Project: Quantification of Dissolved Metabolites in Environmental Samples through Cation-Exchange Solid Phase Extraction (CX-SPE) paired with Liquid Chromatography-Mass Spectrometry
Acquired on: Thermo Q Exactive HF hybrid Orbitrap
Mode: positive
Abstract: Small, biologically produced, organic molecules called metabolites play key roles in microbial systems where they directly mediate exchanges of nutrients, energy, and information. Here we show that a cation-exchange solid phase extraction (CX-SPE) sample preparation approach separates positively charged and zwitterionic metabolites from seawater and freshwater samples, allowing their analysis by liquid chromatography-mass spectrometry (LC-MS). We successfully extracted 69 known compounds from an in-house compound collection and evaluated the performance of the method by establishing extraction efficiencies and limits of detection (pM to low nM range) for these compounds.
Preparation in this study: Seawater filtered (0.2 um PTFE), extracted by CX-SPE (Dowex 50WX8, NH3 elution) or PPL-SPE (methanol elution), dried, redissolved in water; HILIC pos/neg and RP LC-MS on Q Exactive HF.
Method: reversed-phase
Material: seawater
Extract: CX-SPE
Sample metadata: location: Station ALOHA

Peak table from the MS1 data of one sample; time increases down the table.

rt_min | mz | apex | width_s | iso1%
0.62 | 112.018 | 4.1e5 | 2 | -
0.62 | 131.534 | 2.6e5 | 1 | -
0.62 | 223.097 | 1.3e5 | 2 | -
0.62 | 228.232 | 1.2e5 | 3 | -
0.63 | 124.957 | 4.5e5 | 1 | -
0.63 | 230.085 | 3.6e5 | 3 | -
0.63 | 210.058 | 2.6e5 | 2 | -
0.63 | 133.097 | 2.1e5 | 3 | -
0.63 | 186.185 | 1.7e5 | 3 | -
0.63 | 194.118 | 1.5e5 | 5 | -
0.63 | 152.995 | 1.1e5 | 1 | -
0.63 | 195.013 | 4.9e5 | 2 | -
0.63 | 306.852 | 4.2e5 | 1 | -
0.63 | 300.844 | 3.5e5 | 1 | -
0.63 | 185.115 | 2.7e5 | 4 | -
0.63 | 166.916 | 1.8e5 | 2 | -
0.63 | 110.009 | 1.3e5 | 1 | -
0.64 | 169.977 | 3.9e5 | 2 | -
0.64 | 276.904 | 3.4e5 | 2 | -
0.64 | 280.838 | 3.3e5 | 2 | -
0.64 | 224.876 | 2.5e5 | 2 | -
0.64 | 232.969 | 2.5e5 | 2 | -
0.64 | 282.835 | 2.4e5 | 2 | -
0.64 | 174.957 | 2.3e5 | 1 | -
0.64 | 182.033 | 2.0e5 | 1 | -
0.64 | 182.154 | 2.0e5 | 2 | -
0.64 | 184.986 | 1.8e5 | 1 | -
0.64 | 99.513 | 1.7e5 | 1 | -
0.64 | 128.019 | 1.6e5 | 1 | -
0.64 | 197.973 | 1.5e5 | 2 | -
0.64 | 176.972 | 1.3e5 | 1 | -
0.64 | 148.977 | 1.2e5 | 1 | -
0.64 | 174.954 | 9.5e4 | 3 | -
0.64 | 267.918 | 9.3e4 | 1 | -
0.64 | 250.051 | 8.6e4 | 3 | -
0.64 | 174.886 | 8.4e4 | 3 | -
0.65 | 196.868 | 4.2e5 | 5 | -
0.65 | 156.984 | 3.6e5 | 2 | -
0.65 | 296.812 | 3.4e5 | 3 | -
0.65 | 195.088 | 2.7e5 | 2 | -
